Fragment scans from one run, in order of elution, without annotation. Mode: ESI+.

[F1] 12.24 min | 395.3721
strong (>30%): 269.1805 293.2083 311.1909 377.3065
medium (5-30%): 251.2097 271.1294 307.2103 325.2274 376.3716 378.2484

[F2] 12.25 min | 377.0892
strong (>30%): 157.1395 159.1234 171.1292 197.1505 249.0956 251.1537 253.2054 277.1479 293.1908
medium (5-30%): 209.1131

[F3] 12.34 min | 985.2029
strong (>30%): 956.6895 957.6775
medium (5-30%): 786.5427 843.5475 844.6261 870.5956 871.5089 899.5809 958.6776 966.7274

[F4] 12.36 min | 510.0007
strong (>30%): 333.1530 354.1606 354.6986 383.2129 383.6570 464.3619 467.2491 486.7633 494.7928 496.7957

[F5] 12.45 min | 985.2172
strong (>30%): 956.7313 957.6412
medium (5-30%): 730.4404 786.6202 843.6208 844.5892 870.6865 871.6100 899.6483 958.6657

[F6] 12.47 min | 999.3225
strong (>30%): 970.7330 971.6389
medium (5-30%): 800.5585 857.5900 858.6873 884.6279 885.5654 913.6298 972.6633 980.6372

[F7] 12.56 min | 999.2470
strong (>30%): 970.7134 971.6746
medium (5-30%): 744.4881 800.4659 857.6212 858.6431 884.5991 885.6004 913.6974 972.6730

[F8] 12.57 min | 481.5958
strong (>30%): 321.3596 355.2184 357.2052 371.1846 425.7553 435.3452 439.1596 462.1998 463.2007 465.2382

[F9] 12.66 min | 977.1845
strong (>30%): 863.6086 864.5537
medium (5-30%): 354.2626 510.3364 580.3931 623.3652 637.4003 750.4978 948.6892 949.6446

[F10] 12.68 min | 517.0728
strong (>30%): 361.2024 361.6952 362.1808 382.7313 383.6927 417.7502 503.7497 507.7418 508.2085
medium (5-30%): 389.7119

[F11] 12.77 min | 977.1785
strong (>30%): 637.4095 863.5825 864.5842
medium (5-30%): 354.2587 510.3136 623.3765 750.5035 751.4688 948.6767 949.7307

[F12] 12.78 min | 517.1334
strong (>30%): 333.1312 361.1932 362.2415 501.2791 502.7758 507.7563
medium (5-30%): 326.6648 389.6857 474.7979 493.7192

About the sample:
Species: Fungi
Mass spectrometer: amaZon X
Preparation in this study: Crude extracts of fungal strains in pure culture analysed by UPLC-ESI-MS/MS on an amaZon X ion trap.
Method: UPLC-ESI-MS/MS, amaZon X
Material: crude extract of pure fungal culture
Setting: root endosphere isolate
Dataset: Metabolomics-based chemotaxonomy of root endophytic fungi - UPLC-ESI-MS/MS dataset
Tags: Endophytes, Fungi
Accession: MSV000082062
